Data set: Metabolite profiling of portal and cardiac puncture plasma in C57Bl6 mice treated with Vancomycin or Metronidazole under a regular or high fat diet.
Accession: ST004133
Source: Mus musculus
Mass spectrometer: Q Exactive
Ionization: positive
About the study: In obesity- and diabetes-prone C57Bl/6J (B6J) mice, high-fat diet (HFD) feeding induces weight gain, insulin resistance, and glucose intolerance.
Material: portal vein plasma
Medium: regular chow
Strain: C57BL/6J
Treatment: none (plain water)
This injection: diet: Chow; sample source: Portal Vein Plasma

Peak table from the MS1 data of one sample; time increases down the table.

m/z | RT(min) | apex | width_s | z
517.334 | 1.71 | 1.7e6 | 3 | -
353.245 | 1.71 | 1.4e6 | 3 | 1
499.323 | 1.71 | 1.3e6 | 3 | 1
453.243 | 1.71 | 4.7e5 | 3 | -
646.535 | 1.71 | 3.9e5 | 3 | 1
606.344 | 1.71 | 3.2e5 | 4 | 1
551.385 | 1.71 | 2.8e5 | 5 | -
345.261 | 1.71 | 2.4e5 | 3 | -
152.052 | 1.71 | 1.7e5 | 2 | -
488.319 | 1.71 | 2.6e6 | 5 | 1
474.303 | 1.71 | 2.1e6 | 4 | 1
458.271 | 1.71 | 2.0e6 | 3 | 1
413.250 | 1.71 | 1.7e6 | 3 | 1
334.220 | 1.71 | 1.3e6 | 4 | -
317.193 | 1.71 | 1.2e6 | 4 | 1
448.323 | 1.71 | 8.1e5 | 4 | -
362.251 | 1.71 | 6.2e5 | 6 | -
539.316 | 1.71 | 5.8e5 | 3 | 1
320.204 | 1.71 | 5.8e5 | 3 | -
441.245 | 1.71 | 3.0e5 | 7 | -
415.179 | 1.71 | 2.8e5 | 6 | -
303.178 | 1.71 | 2.8e5 | 5 | -
478.202 | 1.71 | 2.8e5 | 4 | 1
294.153 | 1.71 | 2.1e5 | 4 | -
672.551 | 1.71 | 1.9e5 | 3 | -
236.221 | 1.71 | 1.8e5 | 4 | -
444.292 | 1.71 | 1.8e5 | 4 | -
399.235 | 1.72 | 2.7e6 | 3 | 1
439.227 | 1.72 | 1.2e6 | 3 | 1
476.215 | 1.72 | 3.1e5 | 3 | -
678.399 | 1.72 | 2.4e5 | 3 | -
180.101 | 1.72 | 2.1e5 | 3 | -
479.258 | 1.72 | 1.9e5 | 4 | -
345.224 | 1.72 | 4.9e5 | 6 | -
413.214 | 1.72 | 4.3e5 | 8 | -
449.146 | 1.72 | 3.9e5 | 4 | -
106.064 | 1.72 | 3.7e5 | 4 | -
203.090 | 1.72 | 2.2e5 | 3 | -
592.328 | 1.72 | 1.8e5 | 3 | -
439.265 | 1.72 | 1.8e5 | 4 | -
465.243 | 1.73 | 1.3e6 | 6 | 1
671.266 | 1.73 | 5.3e5 | 4 | 1
522.235 | 1.73 | 3.3e5 | 3 | -
734.461 | 1.73 | 2.8e5 | 2 | -
541.274 | 1.73 | 2.2e5 | 2 | -
487.287 | 1.73 | 2.0e5 | 2 | -
157.049 | 1.73 | 2.0e5 | 3 | -
115.832 | 1.73 | 2.0e5 | 3 | -
122.059 | 1.73 | 1.9e5 | 2 | -
650.369 | 1.73 | 1.7e5 | 1 | -
483.292 | 1.73 | 1.7e5 | 2 | -
417.282 | 1.73 | 1.6e6 | 6 | -
385.219 | 1.73 | 1.4e6 | 3 | 1
431.297 | 1.73 | 1.3e6 | 5 | 1
511.285 | 1.73 | 1.3e6 | 3 | 1
277.126 | 1.73 | 8.5e5 | 5 | -
306.189 | 1.73 | 8.3e5 | 5 | -
518.332 | 1.73 | 7.1e5 | 5 | 1
451.227 | 1.73 | 6.4e5 | 5 | -
331.245 | 1.73 | 6.3e5 | 3 | -
425.212 | 1.73 | 6.0e5 | 3 | -
399.271 | 1.73 | 5.4e5 | 3 | -
498.273 | 1.73 | 4.8e5 | 3 | -
348.235 | 1.73 | 4.6e5 | 5 | -
606.417 | 1.73 | 4.5e5 | 3 | -
302.230 | 1.73 | 4.1e5 | 5 | -
129.090 | 1.73 | 3.9e5 | 7 | -
390.245 | 1.73 | 3.5e5 | 6 | -
449.327 | 1.73 | 3.2e5 | 3 | -
269.209 | 1.73 | 2.9e5 | 6 | -
219.194 | 1.73 | 2.5e5 | 5 | -
620.592 | 1.73 | 2.3e5 | 3 | -
524.246 | 1.73 | 1.8e5 | 2 | -
560.229 | 1.73 | 1.8e5 | 3 | -
315.131 | 1.73 | 1.7e5 | 5 | -
648.624 | 1.74 | 1.2e6 | 3 | 1
313.235 | 1.74 | 5.6e5 | 5 | -
411.234 | 1.74 | 4.9e5 | 4 | -
388.157 | 1.74 | 4.2e5 | 3 | -
255.063 | 1.74 | 3.7e5 | 3 | -
636.624 | 1.74 | 2.2e5 | 3 | -
327.250 | 1.74 | 1.9e5 | 4 | -
438.215 | 1.74 | 1.9e5 | 3 | -
646.607 | 1.74 | 1.9e5 | 3 | -
371.204 | 1.74 | 6.2e5 | 4 | -
650.639 | 1.74 | 5.4e5 | 4 | 1
265.102 | 1.74 | 4.2e5 | 3 | -
211.108 | 1.74 | 4.0e5 | 3 | -
157.121 | 1.74 | 3.9e5 | 4 | -
404.260 | 1.74 | 3.8e5 | 6 | -
388.266 | 1.74 | 3.7e5 | 5 | -
289.162 | 1.74 | 3.2e5 | 3 | -
267.194 | 1.74 | 2.9e5 | 4 | -
597.266 | 1.74 | 2.3e5 | 2 | -
501.303 | 1.74 | 1.7e5 | 3 | -
256.189 | 1.75 | 2.1e6 | 3 | -
497.269 | 1.75 | 1.8e6 | 3 | -
299.219 | 1.75 | 1.1e6 | 4 | 1
430.240 | 1.75 | 9.1e5 | 3 | 1
403.266 | 1.75 | 8.7e5 | 5 | -
